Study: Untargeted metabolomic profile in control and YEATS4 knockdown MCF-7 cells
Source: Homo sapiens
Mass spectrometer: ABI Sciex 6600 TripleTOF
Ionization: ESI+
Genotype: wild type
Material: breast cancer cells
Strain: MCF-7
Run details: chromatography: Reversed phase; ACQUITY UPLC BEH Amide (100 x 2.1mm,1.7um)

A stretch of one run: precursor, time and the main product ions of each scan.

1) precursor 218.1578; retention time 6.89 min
1. 44.051 (8)
2. 46.069 (3)
3. 50.897 (3)
4. 56.056 (3)
5. 67.060 (3)
6. 72.937 (3)
7. 74.017 (3)
8. 77.041 (3)
9. 84.083 (100)
10. 85.034 (5)
11. 89.082 (3)
12. 129.108 (5)
13. 130.092 (5)
14. 145.087 (10)

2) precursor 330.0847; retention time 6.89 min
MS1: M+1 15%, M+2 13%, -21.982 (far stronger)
1. 84.088 (17)
2. 97.034 (17)
3. 98.989 (17)
4. 110.076 (26)
5. 136.069 (17)
6. 152.040 (17)
7. 201.038 (100)
8. 255.055 (17)
9. 256.032 (17)
10. 267.043 (17)
11. 273.066 (17)
12. 285.060 (51)
13. 312.078 (54)
14. 313.057 (44)

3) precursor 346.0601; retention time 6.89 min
1. 44.052 (12)
2. 57.071 (24)
3. 84.032 (12)
4. 88.020 (12)
5. 98.987 (100)
6. 103.062 (12)
7. 117.058 (12)
8. 123.066 (12)
9. 126.043 (12)
10. 129.108 (24)
11. 136.067 (61)
12. 137.069 (24)
13. 221.063 (24)
14. 328.175 (24)

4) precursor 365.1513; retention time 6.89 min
1. 70.067 (21)
2. 84.042 (21)
3. 102.053 (21)
4. 114.059 (32)
5. 123.060 (21)
6. 130.066 (21)
7. 132.068 (21)
8. 136.072 (32)
9. 137.069 (21)
10. 159.084 (21)
11. 160.062 (32)
12. 174.031 (21)
13. 187.072 (21)
14. 216.095 (100)

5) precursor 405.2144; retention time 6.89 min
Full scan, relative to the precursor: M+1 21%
1. 84.083 (59)
2. 102.056 (64)
3. 112.040 (10)
4. 129.108 (75)
5. 130.090 (55)
6. 147.117 (100)
7. 222.134 (9)
8. 240.143 (25)
9. 241.089 (14)
10. 258.152 (58)
11. 276.168 (21)
12. 369.198 (14)
13. 387.202 (13)
14. 405.211 (76)

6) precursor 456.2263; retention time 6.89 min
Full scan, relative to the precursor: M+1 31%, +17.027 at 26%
1. 70.068 (100)
2. 97.033 (29)
3. 102.058 (39)
4. 116.076 (29)
5. 123.056 (49)
6. 129.106 (39)
7. 147.121 (49)
8. 199.114 (39)
9. 213.094 (49)
10. 227.111 (90)
11. 230.125 (39)
12. 341.157 (82)
13. 387.216 (39)
14. 405.216 (49)

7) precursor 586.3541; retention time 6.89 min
1. 70.062 (5)
2. 72.083 (11)
3. 72.913 (5)
4. 116.071 (5)
5. 126.060 (11)
6. 160.165 (5)
7. 201.132 (11)
8. 222.925 (16)
9. 285.174 (11)
10. 302.187 (11)
11. 472.291 (11)
12. 499.321 (11)
13. 533.952 (11)
14. 586.355 (100)

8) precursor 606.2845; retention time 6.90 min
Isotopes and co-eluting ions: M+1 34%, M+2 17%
1. 148.174 (9)
2. 157.990 (9)
3. 163.165 (9)
4. 168.065 (9)
5. 171.073 (9)
6. 182.024 (9)
7. 184.083 (18)
8. 204.094 (18)
9. 359.247 (18)
10. 403.199 (100)
11. 451.028 (18)
12. 477.095 (18)
13. 586.376 (27)
14. 606.280 (35)

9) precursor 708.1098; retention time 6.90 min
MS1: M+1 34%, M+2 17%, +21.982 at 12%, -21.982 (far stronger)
1. 60.000 (8)
2. 97.017 (8)
3. 208.907 (8)
4. 223.135 (8)
5. 238.983 (8)
6. 274.124 (8)
7. 336.960 (25)
8. 348.089 (17)
9. 403.202 (25)
10. 414.981 (17)
11. 472.028 (42)
12. 568.042 (100)
13. 586.052 (66)
14. 606.290 (17)

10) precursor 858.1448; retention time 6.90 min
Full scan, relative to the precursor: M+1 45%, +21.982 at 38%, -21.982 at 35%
1. 70.064 (9)
2. 94.952 (9)
3. 97.037 (9)
4. 135.120 (9)
5. 203.174 (9)
6. 232.082 (9)
7. 546.058 (36)
8. 564.077 (100)
9. 568.072 (18)
10. 586.062 (18)
11. 639.923 (18)
12. 686.123 (83)
13. 718.064 (27)
14. 736.075 (36)

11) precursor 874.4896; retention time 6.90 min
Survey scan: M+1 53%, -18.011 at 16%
1. 192.194 (1)
2. 216.908 (1)
3. 272.790 (2)
4. 345.658 (2)
5. 379.068 (2)
6. 392.978 (2)
7. 445.790 (2)
8. 564.073 (3)
9. 735.088 (2)
10. 752.057 (3)
11. 753.087 (2)
12. 856.476 (3)
13. 858.521 (2)
14. 874.494 (100)

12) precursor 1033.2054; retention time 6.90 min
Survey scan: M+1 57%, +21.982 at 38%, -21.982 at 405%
1. 224.276 (7)
2. 241.801 (7)
3. 252.194 (7)
4. 272.859 (7)
5. 546.065 (14)
6. 564.077 (84)
7. 662.444 (14)
8. 686.131 (100)
9. 814.356 (14)
10. 873.954 (14)
11. 874.486 (84)
12. 893.132 (20)
13. 911.160 (27)
14. 1033.198 (44)

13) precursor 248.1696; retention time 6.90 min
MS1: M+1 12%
1. 56.054 (3)
2. 67.058 (3)
3. 69.061 (3)
4. 73.029 (6)
5. 77.041 (3)
6. 84.084 (100)
7. 94.072 (6)
8. 97.033 (6)
9. 98.056 (6)
10. 98.986 (13)
11. 129.117 (6)
12. 130.055 (9)
13. 136.067 (9)
14. 137.077 (6)

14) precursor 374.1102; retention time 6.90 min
1. 55.899 (20)
2. 70.067 (60)
3. 84.082 (40)
4. 115.086 (20)
5. 123.061 (40)
6. 124.062 (40)
7. 136.064 (100)
8. 148.061 (40)
9. 181.111 (40)
10. 215.121 (40)
11. 229.141 (40)
12. 259.081 (40)
13. 268.158 (40)
14. 303.192 (40)

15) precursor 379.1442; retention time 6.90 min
1. 46.903 (20)
2. 53.893 (20)
3. 70.067 (40)
4. 74.062 (40)
5. 84.039 (20)
6. 95.045 (20)
7. 102.035 (20)
8. 104.018 (40)
9. 116.049 (20)
10. 130.060 (20)
11. 147.078 (80)
12. 148.046 (100)
13. 157.066 (40)
14. 215.074 (60)

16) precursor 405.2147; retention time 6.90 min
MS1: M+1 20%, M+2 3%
1. 84.083 (50)
2. 102.056 (79)
3. 112.044 (11)
4. 129.105 (83)
5. 130.088 (52)
6. 147.117 (100)
7. 199.078 (16)
8. 240.143 (22)
9. 241.087 (20)
10. 258.159 (61)
11. 276.163 (19)
12. 369.187 (13)
13. 387.205 (18)
14. 405.213 (100)

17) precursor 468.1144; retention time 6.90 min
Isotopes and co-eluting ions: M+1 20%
1. 84.083 (4)
2. 89.021 (4)
3. 97.030 (9)
4. 102.058 (9)
5. 110.856 (4)
6. 123.058 (4)
7. 129.108 (7)
8. 130.087 (7)
9. 136.067 (100)
10. 147.121 (9)
11. 258.152 (9)
12. 348.095 (11)
13. 405.205 (15)
14. 408.022 (7)

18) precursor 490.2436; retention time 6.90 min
1. 45.995 (16)
2. 70.067 (16)
3. 84.084 (16)
4. 123.061 (16)
5. 129.101 (16)
6. 136.069 (49)
7. 137.916 (16)
8. 147.093 (16)
9. 169.098 (16)
10. 179.052 (16)
11. 197.112 (16)
12. 270.131 (49)
13. 348.095 (32)
14. 490.240 (100)

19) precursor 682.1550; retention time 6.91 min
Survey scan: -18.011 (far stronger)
1. 57.900 (17)
2. 97.031 (17)
3. 99.904 (17)
4. 124.849 (17)
5. 128.110 (17)
6. 136.059 (17)
7. 157.189 (17)
8. 165.096 (17)
9. 225.020 (17)
10. 232.084 (17)
11. 331.273 (17)
12. 490.255 (33)
13. 530.062 (83)
14. 665.109 (100)

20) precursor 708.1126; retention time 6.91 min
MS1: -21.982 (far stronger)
1. 46.067 (22)
2. 56.055 (11)
3. 68.912 (11)
4. 82.050 (11)
5. 146.072 (11)
6. 179.918 (11)
7. 225.817 (11)
8. 286.747 (11)
9. 302.769 (11)
10. 472.019 (55)
11. 505.018 (22)
12. 551.345 (22)
13. 568.045 (67)
14. 586.062 (100)

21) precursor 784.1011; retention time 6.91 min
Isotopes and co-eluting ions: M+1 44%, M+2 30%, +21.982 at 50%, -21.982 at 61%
1. 40.041 (19)
2. 45.980 (19)
3. 100.854 (19)
4. 108.136 (19)
5. 120.072 (19)
6. 136.049 (19)
7. 439.917 (38)
8. 487.977 (38)
9. 564.087 (56)
10. 568.066 (38)
11. 602.031 (100)
12. 662.050 (56)
13. 669.043 (38)
14. 708.381 (56)

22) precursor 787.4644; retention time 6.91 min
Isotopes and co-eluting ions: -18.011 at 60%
1. 51.018 (16)
2. 51.932 (16)
3. 127.029 (16)
4. 173.083 (16)
5. 238.148 (16)
6. 245.299 (16)
7. 257.243 (16)
8. 270.210 (16)
9. 290.165 (16)
10. 424.135 (31)
11. 493.462 (16)
12. 538.238 (16)
13. 602.014 (46)
14. 787.459 (100)

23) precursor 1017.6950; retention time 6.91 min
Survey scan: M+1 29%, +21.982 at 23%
1. 91.900 (25)
2. 113.846 (25)
3. 115.974 (25)
4. 142.113 (50)
5. 181.977 (25)
6. 206.933 (25)
7. 222.076 (25)
8. 224.049 (25)
9. 248.915 (25)
10. 564.077 (50)
11. 664.134 (100)
12. 686.138 (50)
13. 734.090 (50)
14. 787.479 (50)

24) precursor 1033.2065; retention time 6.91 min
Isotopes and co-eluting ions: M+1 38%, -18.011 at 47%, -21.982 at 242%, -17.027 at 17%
1. 210.837 (7)
2. 215.169 (7)
3. 296.043 (7)
4. 299.143 (7)
5. 318.138 (14)
6. 331.063 (7)
7. 348.087 (20)
8. 349.089 (7)
9. 368.982 (7)
10. 564.080 (100)
11. 664.138 (14)
12. 686.120 (90)
13. 893.119 (14)
14. 911.148 (40)

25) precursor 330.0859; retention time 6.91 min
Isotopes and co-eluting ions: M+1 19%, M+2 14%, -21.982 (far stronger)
1. 70.069 (14)
2. 98.987 (56)
3. 152.040 (42)
4. 167.051 (28)
5. 201.044 (100)
6. 205.061 (28)
7. 237.032 (42)
8. 255.057 (28)
9. 256.038 (42)
10. 273.059 (42)
11. 278.093 (28)
12. 285.062 (87)
13. 312.080 (56)
14. 313.054 (28)

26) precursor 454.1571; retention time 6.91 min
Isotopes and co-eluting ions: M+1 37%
1. 79.022 (14)
2. 84.988 (14)
3. 90.018 (14)
4. 101.061 (14)
5. 130.063 (14)
6. 136.064 (28)
7. 145.065 (41)
8. 148.039 (14)
9. 170.067 (28)
10. 181.049 (100)
11. 201.038 (14)
12. 325.106 (41)
13. 436.125 (28)
14. 454.164 (41)

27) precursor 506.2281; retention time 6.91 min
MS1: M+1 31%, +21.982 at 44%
1. 75.046 (60)
2. 81.901 (20)
3. 85.034 (20)
4. 86.100 (20)
5. 91.046 (20)
6. 97.028 (40)
7. 101.065 (20)
8. 109.032 (40)
9. 145.070 (40)
10. 147.071 (40)
11. 163.070 (100)
12. 253.103 (40)
13. 255.090 (40)
14. 273.126 (40)

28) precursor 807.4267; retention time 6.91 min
1. 142.116 (50)
2. 274.878 (100)
3. 286.918 (50)
4. 296.248 (50)
5. 316.118 (50)
6. 322.984 (50)
7. 380.996 (50)
8. 387.160 (50)
9. 401.206 (50)
10. 407.011 (50)
11. 486.249 (100)
12. 604.315 (100)
13. 624.948 (100)
14. 631.750 (100)

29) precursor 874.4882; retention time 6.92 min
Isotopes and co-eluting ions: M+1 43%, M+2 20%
1. 244.164 (1)
2. 357.260 (1)
3. 389.173 (1)
4. 456.326 (1)
5. 542.101 (1)
6. 562.025 (1)
7. 565.332 (1)
8. 631.305 (1)
9. 664.144 (2)
10. 710.158 (1)
11. 752.053 (1)
12. 856.488 (1)
13. 871.777 (1)
14. 874.493 (100)

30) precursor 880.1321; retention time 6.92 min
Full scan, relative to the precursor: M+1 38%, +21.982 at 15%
1. 151.868 (6)
2. 174.998 (6)
3. 179.230 (6)
4. 198.206 (6)
5. 200.773 (6)
6. 240.949 (6)
7. 307.963 (6)
8. 524.087 (11)
9. 568.052 (11)
10. 586.048 (33)
11. 708.122 (11)
12. 758.069 (11)
13. 874.472 (100)
14. 880.134 (11)

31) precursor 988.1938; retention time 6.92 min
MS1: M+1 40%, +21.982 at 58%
1. 524.074 (4)
2. 542.088 (9)
3. 664.141 (100)

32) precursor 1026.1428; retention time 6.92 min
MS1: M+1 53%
1. 204.092 (8)
2. 279.243 (8)
3. 524.067 (16)
4. 542.072 (16)
5. 564.049 (16)
6. 580.056 (23)
7. 664.134 (77)
8. 702.092 (39)
9. 834.596 (16)
10. 843.099 (16)
11. 886.077 (31)
12. 904.085 (100)
13. 988.159 (16)
14. 988.491 (16)

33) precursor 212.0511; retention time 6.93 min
1. 43.030 (10)
2. 44.051 (100)
3. 80.977 (3)
4. 86.075 (3)
5. 87.057 (12)
6. 90.058 (52)
7. 98.003 (3)
8. 104.989 (3)
9. 105.970 (2)
10. 114.069 (33)
11. 115.053 (4)
12. 122.999 (45)
13. 123.984 (74)

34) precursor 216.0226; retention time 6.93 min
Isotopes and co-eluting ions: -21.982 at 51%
1. 43.018 (8)
2. 44.051 (24)
3. 69.046 (16)
4. 79.992 (8)
5. 80.977 (8)
6. 82.068 (8)
7. 84.079 (8)
8. 90.058 (32)
9. 98.987 (16)
10. 101.046 (16)
11. 114.068 (39)
12. 123.000 (39)
13. 123.984 (100)
14. 136.052 (39)

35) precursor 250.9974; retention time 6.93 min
1. 59.049 (8)
2. 84.050 (8)
3. 85.033 (8)
4. 114.063 (8)
5. 128.073 (8)
6. 130.055 (17)
7. 142.053 (13)
8. 149.024 (8)
9. 152.081 (8)
10. 158.954 (24)
11. 176.965 (8)
12. 187.029 (8)
13. 196.970 (44)
14. 223.985 (100)

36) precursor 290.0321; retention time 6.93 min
1. 44.050 (71)
2. 58.065 (24)
3. 70.067 (31)
4. 84.080 (16)
5. 90.058 (100)
6. 114.068 (31)
7. 115.089 (16)
8. 116.082 (16)
9. 141.050 (24)
10. 175.124 (24)
11. 182.967 (79)
12. 183.952 (87)
13. 201.967 (31)
14. 254.005 (31)

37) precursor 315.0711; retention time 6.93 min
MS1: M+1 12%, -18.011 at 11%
1. 60.045 (9)
2. 70.067 (19)
3. 73.888 (5)
4. 75.053 (5)
5. 84.084 (5)
6. 96.048 (9)
7. 97.030 (100)
8. 108.059 (5)
9. 114.057 (9)
10. 115.088 (5)
11. 116.058 (5)
12. 117.070 (5)
13. 126.095 (9)
14. 257.085 (9)

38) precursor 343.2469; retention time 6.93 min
1. 60.060 (5)
2. 70.068 (14)
3. 72.083 (84)
4. 90.057 (26)
5. 97.030 (100)
6. 98.033 (99)
7. 113.034 (8)
8. 114.041 (5)
9. 123.058 (23)
10. 132.082 (44)
11. 136.069 (5)
12. 175.121 (8)
13. 200.942 (5)
14. 228.074 (8)

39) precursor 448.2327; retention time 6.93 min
1. 70.067 (8)
2. 72.081 (8)
3. 97.028 (21)
4. 113.076 (8)
5. 114.072 (13)
6. 115.091 (8)
7. 123.061 (8)
8. 130.051 (8)
9. 140.086 (8)
10. 145.065 (8)
11. 286.159 (8)
12. 298.164 (8)
13. 430.219 (17)
14. 448.229 (100)

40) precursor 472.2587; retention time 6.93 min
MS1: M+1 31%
1. 84.080 (19)
2. 102.059 (6)
3. 129.106 (100)
4. 136.067 (6)
5. 138.063 (6)
6. 141.036 (6)
7. 148.066 (13)
8. 156.137 (6)
9. 164.082 (6)
10. 222.134 (13)
11. 240.142 (32)
12. 244.184 (13)
13. 351.158 (13)
14. 448.247 (19)

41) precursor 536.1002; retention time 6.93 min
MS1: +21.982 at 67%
1. 90.058 (5)
2. 114.066 (8)
3. 147.071 (4)
4. 194.042 (3)
5. 195.018 (3)
6. 212.053 (100)
7. 281.059 (13)
8. 415.058 (3)

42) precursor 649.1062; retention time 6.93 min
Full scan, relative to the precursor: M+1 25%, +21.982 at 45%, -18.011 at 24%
1. 86.099 (7)
2. 96.124 (7)
3. 97.030 (100)
4. 114.069 (7)
5. 129.106 (7)
6. 136.049 (7)
7. 174.883 (7)
8. 194.038 (7)
9. 195.010 (7)
10. 212.053 (62)
11. 213.020 (58)
12. 227.075 (15)
13. 325.060 (61)
14. 348.089 (15)

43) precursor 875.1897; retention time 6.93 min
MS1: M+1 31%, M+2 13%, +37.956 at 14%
1. 428.056 (3)
2. 524.080 (13)
3. 542.091 (20)
4. 664.148 (100)

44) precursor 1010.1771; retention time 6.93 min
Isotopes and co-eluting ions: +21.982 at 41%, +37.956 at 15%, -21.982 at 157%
1. 136.069 (5)
2. 244.149 (5)
3. 290.998 (5)
4. 324.850 (5)
5. 450.043 (10)
6. 524.080 (14)
7. 542.088 (24)
8. 564.069 (79)
9. 664.163 (57)
10. 686.127 (100)
11. 870.089 (10)
12. 875.474 (24)
13. 888.123 (24)
14. 895.535 (10)

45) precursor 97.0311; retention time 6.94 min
1. 40.919 (86)
2. 42.033 (100)
3. 43.046 (86)
4. 43.964 (86)
5. 48.914 (86)
6. 54.036 (86)
7. 54.926 (86)
8. 64.959 (86)
9. 67.016 (100)
10. 69.051 (100)
11. 70.028 (86)
12. 71.039 (86)
13. 77.095 (86)
14. 80.967 (86)

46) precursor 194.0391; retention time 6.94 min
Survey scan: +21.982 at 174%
1. 44.053 (28)
2. 48.008 (9)
3. 57.071 (9)
4. 60.083 (19)
5. 67.045 (9)
6. 69.035 (9)
7. 70.939 (19)
8. 72.044 (9)
9. 73.031 (9)
10. 83.898 (9)
11. 85.012 (9)
12. 114.068 (100)
13. 122.997 (19)
14. 135.053 (19)

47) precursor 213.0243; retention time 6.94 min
1. 43.030 (15)
2. 44.050 (100)
3. 45.054 (64)
4. 70.068 (17)
5. 87.057 (9)
6. 88.059 (12)
7. 90.055 (19)
8. 91.063 (51)
9. 98.000 (12)
10. 115.068 (45)
11. 116.050 (9)
12. 123.000 (49)
13. 123.984 (82)
14. 124.985 (31)

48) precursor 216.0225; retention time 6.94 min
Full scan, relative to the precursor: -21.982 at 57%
1. 44.049 (28)
2. 57.006 (14)
3. 70.067 (14)
4. 83.082 (14)
5. 84.047 (28)
6. 85.034 (14)
7. 88.063 (14)
8. 90.058 (28)
9. 91.030 (14)
10. 98.975 (14)
11. 101.044 (42)
12. 114.087 (14)
13. 115.073 (28)
14. 136.056 (100)

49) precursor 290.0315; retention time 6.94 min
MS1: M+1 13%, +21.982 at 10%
1. 44.051 (100)
2. 58.066 (6)
3. 90.055 (76)
4. 114.069 (82)
5. 141.050 (9)
6. 157.974 (12)
7. 175.121 (20)
8. 182.966 (98)
9. 183.954 (63)
10. 200.976 (26)
11. 201.964 (23)
12. 226.016 (15)
13. 226.999 (9)
14. 254.012 (54)

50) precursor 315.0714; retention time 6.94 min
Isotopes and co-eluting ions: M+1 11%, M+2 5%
1. 41.041 (6)
2. 70.068 (24)
3. 72.045 (6)
4. 84.087 (9)
5. 85.038 (6)
6. 86.023 (6)
7. 90.059 (6)
8. 93.046 (6)
9. 96.044 (12)
10. 97.033 (100)
11. 114.059 (26)
12. 182.045 (6)
13. 182.973 (6)
14. 183.955 (6)

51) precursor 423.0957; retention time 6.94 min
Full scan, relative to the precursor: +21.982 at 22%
1. 90.058 (8)
2. 97.031 (7)
3. 114.069 (14)
4. 194.042 (5)
5. 195.026 (3)
6. 212.051 (100)

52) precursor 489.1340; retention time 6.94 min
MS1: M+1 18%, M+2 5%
1. 184.077 (33)
2. 212.051 (9)
3. 226.085 (5)
4. 246.037 (3)
5. 264.050 (100)
6. 280.105 (4)
7. 360.074 (41)
8. 378.081 (12)
9. 489.132 (5)

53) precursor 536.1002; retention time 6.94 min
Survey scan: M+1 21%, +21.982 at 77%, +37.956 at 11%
1. 90.057 (2)
2. 114.069 (4)
3. 212.051 (100)
4. 264.050 (12)
5. 281.059 (6)
6. 360.076 (10)
7. 415.055 (2)

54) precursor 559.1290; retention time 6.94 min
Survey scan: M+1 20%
1. 136.065 (35)
2. 348.084 (100)

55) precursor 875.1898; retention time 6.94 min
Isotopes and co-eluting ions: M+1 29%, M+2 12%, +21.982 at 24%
1. 136.064 (8)
2. 348.086 (36)
3. 428.059 (3)
4. 524.077 (10)
5. 542.088 (18)
6. 664.137 (100)

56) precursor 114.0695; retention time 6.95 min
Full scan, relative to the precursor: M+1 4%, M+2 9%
1. 41.041 (4)
2. 42.035 (4)
3. 43.030 (12)
4. 44.051 (100)
5. 44.911 (3)
6. 45.929 (3)
7. 47.005 (4)
8. 48.986 (3)
9. 55.056 (4)
10. 68.052 (4)
11. 72.046 (4)
12. 74.969 (4)
13. 86.062 (4)
14. 114.071 (4)

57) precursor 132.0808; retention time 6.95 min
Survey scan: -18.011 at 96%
1. 43.030 (29)
2. 44.051 (100)
3. 62.931 (7)
4. 68.052 (5)
5. 86.060 (5)
6. 87.059 (3)
7. 90.058 (12)

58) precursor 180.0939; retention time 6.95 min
1. 42.037 (30)
2. 44.049 (30)
3. 45.035 (45)
4. 56.963 (30)
5. 69.046 (30)
6. 86.061 (30)
7. 97.042 (45)
8. 107.025 (100)
9. 110.073 (60)
10. 121.041 (45)
11. 135.069 (74)
12. 138.074 (60)
13. 152.066 (45)
14. 163.061 (45)

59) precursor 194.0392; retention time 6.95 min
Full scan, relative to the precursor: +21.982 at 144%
1. 41.041 (11)
2. 43.019 (11)
3. 44.051 (56)
4. 56.966 (11)
5. 59.033 (11)
6. 60.081 (23)
7. 74.059 (23)
8. 77.036 (11)
9. 86.070 (11)
10. 87.046 (11)
11. 88.042 (11)
12. 114.069 (71)
13. 115.053 (23)
14. 123.002 (100)

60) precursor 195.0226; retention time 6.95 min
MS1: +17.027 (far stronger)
1. 41.039 (33)
2. 44.056 (33)
3. 45.036 (67)
4. 56.050 (33)
5. 57.064 (33)
6. 69.048 (33)
7. 91.034 (33)
8. 97.028 (33)
9. 106.940 (67)
10. 115.076 (33)
11. 123.078 (33)
12. 123.983 (100)
13. 138.098 (33)
14. 168.014 (33)

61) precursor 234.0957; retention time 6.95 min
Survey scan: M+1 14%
1. 44.050 (3)
2. 56.050 (9)
3. 57.033 (3)
4. 78.036 (5)
5. 80.053 (4)
6. 83.039 (4)
7. 84.048 (18)
8. 106.031 (3)
9. 111.044 (7)
10. 112.044 (3)
11. 123.059 (100)
12. 136.054 (38)
13. 155.073 (5)
14. 173.083 (4)

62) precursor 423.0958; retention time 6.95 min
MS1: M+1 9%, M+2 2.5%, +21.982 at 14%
1. 90.057 (10)
2. 98.031 (2)
3. 114.068 (11)
4. 132.084 (2)
5. 194.038 (6)
6. 195.022 (4)
7. 212.051 (100)

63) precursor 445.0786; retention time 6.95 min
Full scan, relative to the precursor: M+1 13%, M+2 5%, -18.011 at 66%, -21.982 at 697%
1. 73.048 (4)
2. 90.058 (4)
3. 114.071 (8)
4. 122.999 (4)
5. 136.051 (63)
6. 156.078 (6)
7. 162.998 (4)
8. 194.046 (6)
9. 195.020 (6)
10. 212.049 (43)
11. 216.021 (100)
12. 234.034 (21)
13. 330.219 (4)
14. 363.016 (4)

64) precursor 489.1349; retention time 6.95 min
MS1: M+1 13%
1. 184.079 (26)
2. 226.087 (5)
3. 264.050 (100)
4. 280.103 (2)
5. 360.074 (36)
6. 378.086 (12)
7. 489.138 (3)

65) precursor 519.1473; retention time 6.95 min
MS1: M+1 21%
1. 76.024 (6)
2. 112.056 (6)
3. 162.029 (8)
4. 179.054 (76)
5. 184.077 (34)
6. 212.051 (44)
7. 226.094 (5)
8. 233.069 (20)
9. 264.052 (100)
10. 280.110 (6)
11. 308.103 (96)
12. 360.071 (24)
13. 378.083 (11)
14. 489.132 (7)

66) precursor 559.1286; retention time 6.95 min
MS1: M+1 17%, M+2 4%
1. 136.065 (39)
2. 348.084 (100)

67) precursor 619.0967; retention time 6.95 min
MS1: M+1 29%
1. 114.069 (5)
2. 132.084 (4)
3. 136.065 (24)
4. 272.022 (4)
5. 348.084 (100)
6. 408.050 (3)
7. 426.050 (3)
8. 488.014 (8)

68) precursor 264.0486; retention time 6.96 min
1. 44.016 (16)
2. 56.057 (31)
3. 58.033 (16)
4. 86.100 (31)
5. 88.023 (47)
6. 97.033 (47)
7. 98.063 (31)
8. 101.065 (31)
9. 112.052 (47)
10. 134.032 (31)
11. 160.048 (100)
12. 184.078 (31)
13. 200.134 (31)
14. 242.925 (47)

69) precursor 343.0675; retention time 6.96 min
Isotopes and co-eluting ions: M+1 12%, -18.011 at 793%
1. 69.035 (6)
2. 70.066 (6)
3. 72.082 (69)
4. 84.047 (62)
5. 88.042 (56)
6. 90.057 (13)
7. 97.031 (92)
8. 98.033 (91)
9. 102.055 (21)
10. 113.036 (6)
11. 130.053 (100)
12. 132.080 (98)
13. 136.044 (6)
14. 148.065 (46)

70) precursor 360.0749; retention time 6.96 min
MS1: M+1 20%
1. 46.068 (14)
2. 48.024 (14)
3. 61.029 (14)
4. 70.067 (41)
5. 72.082 (41)
6. 90.059 (27)
7. 91.042 (14)
8. 97.035 (41)
9. 98.033 (27)
10. 132.082 (41)
11. 184.078 (100)
12. 214.059 (27)
13. 218.156 (27)
14. 245.129 (27)

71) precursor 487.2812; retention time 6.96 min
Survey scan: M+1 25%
1. 70.067 (6)
2. 129.106 (4)
3. 169.099 (4)
4. 195.079 (4)
5. 215.049 (4)
6. 226.125 (4)
7. 237.149 (6)
8. 244.175 (6)
9. 326.189 (7)
10. 383.216 (6)
11. 398.230 (6)
12. 416.233 (14)
13. 470.253 (6)
14. 487.288 (100)

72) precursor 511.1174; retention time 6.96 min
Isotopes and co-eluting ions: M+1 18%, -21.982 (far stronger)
1. 86.098 (35)
2. 104.109 (19)
3. 134.034 (29)
4. 206.059 (59)
5. 226.092 (29)
6. 226.953 (62)
7. 286.036 (24)
8. 328.047 (65)
9. 340.996 (19)
10. 382.075 (19)
11. 400.072 (24)
12. 452.040 (100)
13. 487.282 (46)
14. 511.112 (81)

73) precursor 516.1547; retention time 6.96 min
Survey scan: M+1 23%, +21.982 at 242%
1. 90.055 (7)
2. 114.068 (8)
3. 194.046 (2)
4. 195.022 (2)
5. 212.051 (100)
6. 452.028 (2)

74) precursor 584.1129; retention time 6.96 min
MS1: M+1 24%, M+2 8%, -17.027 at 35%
1. 97.031 (100)
2. 177.002 (3)
3. 227.073 (3)
4. 274.978 (11)
5. 292.992 (8)
6. 307.041 (8)
7. 405.024 (47)

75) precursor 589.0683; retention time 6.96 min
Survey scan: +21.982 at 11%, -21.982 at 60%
1. 97.030 (8)
2. 200.942 (3)
3. 249.055 (3)
4. 274.978 (3)
5. 292.992 (4)
6. 296.969 (3)
7. 307.036 (4)
8. 314.977 (3)
9. 329.020 (7)
10. 347.039 (3)
11. 384.006 (3)
12. 405.024 (9)
13. 427.010 (100)

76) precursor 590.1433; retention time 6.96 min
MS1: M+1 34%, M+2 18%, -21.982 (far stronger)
1. 200.944 (5)
2. 278.084 (3)
3. 296.101 (3)
4. 296.957 (3)
5. 297.980 (3)
6. 347.036 (6)
7. 427.005 (34)
8. 428.007 (31)
9. 443.079 (25)
10. 461.091 (22)
11. 554.131 (5)
12. 555.104 (5)
13. 572.129 (43)
14. 590.138 (100)

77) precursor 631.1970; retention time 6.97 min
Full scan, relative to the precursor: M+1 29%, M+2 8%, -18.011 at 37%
1. 327.093 (100)
2. 590.138 (3)

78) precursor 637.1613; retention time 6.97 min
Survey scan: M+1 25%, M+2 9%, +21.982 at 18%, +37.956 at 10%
1. 134.042 (4)
2. 327.091 (39)
3. 344.984 (2)
4. 346.052 (100)
5. 407.108 (2)
6. 631.327 (2)

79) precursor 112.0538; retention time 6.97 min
1. 41.039 (14)
2. 42.034 (12)
3. 43.032 (14)
4. 45.025 (12)
5. 45.928 (12)
6. 48.015 (12)
7. 53.958 (14)
8. 67.035 (14)
9. 68.016 (41)
10. 69.046 (41)
11. 70.043 (14)
12. 83.054 (14)
13. 95.026 (100)
14. 97.077 (14)

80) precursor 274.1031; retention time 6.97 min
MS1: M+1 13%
1. 70.067 (50)
2. 73.030 (50)
3. 84.048 (75)
4. 95.012 (50)
5. 96.045 (50)
6. 98.103 (75)
7. 99.060 (50)
8. 102.055 (100)
9. 104.104 (50)
10. 109.027 (50)
11. 120.047 (50)
12. 121.035 (100)
13. 130.056 (100)
14. 151.040 (75)

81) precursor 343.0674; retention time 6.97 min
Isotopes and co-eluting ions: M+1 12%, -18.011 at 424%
1. 70.066 (3)
2. 72.082 (49)
3. 84.046 (51)
4. 88.042 (59)
5. 90.057 (4)
6. 97.030 (44)
7. 98.033 (59)
8. 102.058 (23)
9. 113.042 (3)
10. 123.058 (3)
11. 130.055 (100)
12. 132.080 (15)
13. 148.066 (23)
14. 153.076 (3)

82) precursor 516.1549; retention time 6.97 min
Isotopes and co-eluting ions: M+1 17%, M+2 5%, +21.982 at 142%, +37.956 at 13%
1. 90.055 (4)
2. 114.069 (5)
3. 194.038 (4)
4. 212.051 (100)

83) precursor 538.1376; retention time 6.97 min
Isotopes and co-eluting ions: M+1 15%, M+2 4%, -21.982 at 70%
1. 136.052 (12)
2. 170.047 (4)
3. 198.046 (3)
4. 212.047 (17)
5. 216.019 (31)
6. 234.038 (9)
7. 247.114 (3)
8. 281.066 (4)
9. 283.063 (4)
10. 309.081 (3)
11. 327.093 (100)

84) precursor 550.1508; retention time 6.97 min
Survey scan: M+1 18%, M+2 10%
1. 130.053 (7)
2. 136.041 (5)
3. 177.038 (100)
4. 211.080 (9)
5. 231.053 (39)
6. 235.030 (5)
7. 243.052 (23)
8. 245.068 (13)
9. 271.028 (12)
10. 306.091 (12)
11. 327.098 (5)
12. 421.107 (40)
13. 475.111 (19)
14. 550.158 (9)

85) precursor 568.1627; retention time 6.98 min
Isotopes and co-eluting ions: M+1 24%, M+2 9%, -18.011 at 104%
1. 136.044 (7)
2. 177.038 (100)
3. 211.078 (9)
4. 231.053 (27)
5. 243.050 (16)
6. 245.068 (10)
7. 271.031 (8)
8. 288.071 (6)
9. 306.086 (18)
10. 318.072 (5)
11. 346.071 (5)
12. 421.104 (97)
13. 475.111 (26)
14. 550.155 (51)

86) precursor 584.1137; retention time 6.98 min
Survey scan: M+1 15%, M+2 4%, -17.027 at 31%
1. 97.031 (100)
2. 227.075 (4)
3. 274.985 (10)
4. 292.992 (7)
5. 307.044 (10)
6. 405.027 (50)
7. 421.104 (4)

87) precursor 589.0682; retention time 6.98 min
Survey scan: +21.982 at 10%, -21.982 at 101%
1. 97.030 (20)
2. 200.940 (6)
3. 249.053 (3)
4. 274.985 (2)
5. 292.992 (2)
6. 296.962 (5)
7. 307.046 (2)
8. 314.969 (3)
9. 329.023 (4)
10. 347.039 (5)
11. 405.024 (17)
12. 427.010 (100)

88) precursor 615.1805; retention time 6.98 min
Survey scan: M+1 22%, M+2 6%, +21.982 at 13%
1. 112.053 (100)
2. 324.068 (36)
3. 427.016 (4)

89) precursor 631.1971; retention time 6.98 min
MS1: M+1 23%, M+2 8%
1. 112.053 (4)
2. 170.046 (3)
3. 324.073 (5)
4. 327.091 (100)

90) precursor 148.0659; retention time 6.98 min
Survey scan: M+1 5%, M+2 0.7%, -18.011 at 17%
1. 41.041 (7)
2. 56.050 (30)
3. 57.056 (3)
4. 64.928 (3)
5. 74.007 (4)
6. 84.047 (100)
7. 85.051 (24)
8. 102.059 (6)
9. 106.910 (4)

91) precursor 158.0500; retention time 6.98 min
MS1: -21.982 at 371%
1. 56.051 (33)
2. 57.036 (33)
3. 58.068 (33)
4. 62.951 (33)
5. 69.035 (33)
6. 70.068 (33)
7. 72.089 (33)
8. 82.050 (33)
9. 83.060 (67)
10. 84.066 (100)
11. 85.063 (67)
12. 98.979 (67)
13. 110.075 (67)
14. 112.071 (67)
